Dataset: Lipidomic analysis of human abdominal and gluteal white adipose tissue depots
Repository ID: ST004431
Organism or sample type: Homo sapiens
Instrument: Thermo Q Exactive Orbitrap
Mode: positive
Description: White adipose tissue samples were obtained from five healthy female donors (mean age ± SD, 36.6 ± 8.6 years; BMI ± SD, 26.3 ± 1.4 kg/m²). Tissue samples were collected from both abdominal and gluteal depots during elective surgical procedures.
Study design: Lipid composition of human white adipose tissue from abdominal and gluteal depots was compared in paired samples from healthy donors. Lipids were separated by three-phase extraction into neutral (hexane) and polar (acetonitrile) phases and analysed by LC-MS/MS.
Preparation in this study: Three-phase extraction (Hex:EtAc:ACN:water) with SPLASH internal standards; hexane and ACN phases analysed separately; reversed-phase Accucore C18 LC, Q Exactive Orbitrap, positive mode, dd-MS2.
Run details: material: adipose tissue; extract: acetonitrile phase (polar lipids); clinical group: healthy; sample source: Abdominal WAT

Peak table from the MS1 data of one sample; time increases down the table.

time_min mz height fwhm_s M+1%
30.74 331.003 4.1e5 743 -
30.74 442.302 2.2e5 646 -
30.74 311.257 1.2e5 777 -
30.74 575.849 8.6e4 884 -
30.74 464.895 5.6e4 16 -
30.79 991.805 5.3e4 35 -
30.83 260.949 8.3e4 449 -
30.83 629.556 6.3e4 80 -
30.83 476.905 5.9e4 45 -
30.88 740.766 9.4e4 305 -
30.88 282.280 7.5e4 633 -
30.88 475.416 7.0e4 112 -
30.92 273.262 1.2e5 1285 -
30.92 319.285 1.2e5 916 -
30.92 699.798 9.5e4 689 -
30.92 633.807 6.8e4 353 -
30.92 835.772 6.2e4 91 -
30.92 402.358 5.1e4 45 -
30.92 697.850 4.9e4 19 -
30.96 557.446 1.0e5 788 -
30.96 353.231 7.4e4 295 -
30.96 675.416 6.9e4 112 -
30.96 439.151 6.6e4 186 -
30.96 261.149 6.1e4 104 -
30.96 627.238 5.3e4 13 -
31.01 251.001 2.7e5 611 -
31.01 513.420 1.1e5 847 -
31.01 638.310 7.8e4 425 -
31.01 305.173 5.8e4 43 -
31.01 399.348 5.3e4 16 -
31.06 726.625 4.4e4 11 -
31.10 381.226 9.5e4 348 -
31.10 251.163 9.2e4 467 -
31.10 352.984 8.6e4 502 -
31.10 285.299 8.5e4 1057 -
31.10 255.196 7.3e4 43 -
31.10 432.333 7.2e4 633 -
31.10 698.594 6.4e4 24 -
31.14 255.232 1.3e5 855 -
31.14 426.219 7.8e4 470 -
31.14 330.264 6.8e4 122 -
31.14 301.180 6.2e4 22 -
31.14 367.247 6.1e4 117 -
31.14 544.892 5.8e4 48 -
31.14 550.417 5.6e4 32 -
31.14 761.222 5.6e4 51 -
31.19 283.152 6.1e4 43 -
31.19 601.524 5.2e4 22 -
31.19 905.759 5.1e4 32 -
31.23 267.172 1.6e5 1288 -
31.23 852.800 8.2e4 130 -
31.23 584.526 8.0e4 780 -
31.23 832.242 7.4e4 93 -
31.23 325.200 6.4e4 88 -
31.23 849.775 6.3e4 13 -
31.23 356.389 5.7e4 19 -
31.23 329.361 5.6e4 67 -
31.23 532.386 5.5e4 27 -
31.23 336.239 5.5e4 61 -
31.28 497.425 8.7e4 1084 -
31.28 299.222 6.1e4 80 -
31.32 469.330 2.6e5 705 -
31.32 518.884 7.4e4 170 -
31.32 303.290 5.9e4 29 -
31.32 301.162 5.1e4 13 -
31.37 293.173 1.1e5 374 -
31.41 427.246 6.8e4 282 -
31.41 409.373 5.9e4 43 -
31.41 476.905 5.6e4 32 -
31.41 313.162 5.0e4 21 -
31.41 626.537 5.0e4 21 -
31.46 270.316 5.2e4 16 -
31.54 280.163 2.4e5 711 -
31.54 488.957 1.6e5 239 -
31.54 420.969 1.2e5 242 -
31.54 325.293 5.9e4 91 -
31.59 455.314 1.7e5 542 -
31.59 732.875 5.5e4 16 -
31.59 298.246 5.4e4 37 -
31.59 627.237 5.1e4 27 -
31.63 474.380 6.8e4 16 -
31.68 288.254 8.5e4 1184 -
31.68 582.863 7.1e4 64 -
31.68 629.556 5.8e4 27 -
31.72 665.462 7.1e4 64 -
31.72 779.811 6.3e4 91 -
31.72 357.204 6.3e4 96 -
31.72 276.879 5.5e4 27 -
31.72 473.325 5.4e4 21 -
31.77 684.804 1.9e5 282 -
31.77 709.826 1.8e5 282 -
31.77 261.077 1.8e5 337 -
31.77 888.767 1.3e5 197 -
31.77 364.343 1.2e5 935 -
31.77 701.255 8.0e4 27 -
31.77 488.359 7.9e4 1002 -
31.77 835.772 5.9e4 37 -
31.77 328.248 5.7e4 21 -
31.81 478.845 4.1e5 414 -
31.81 616.817 2.4e5 300 -
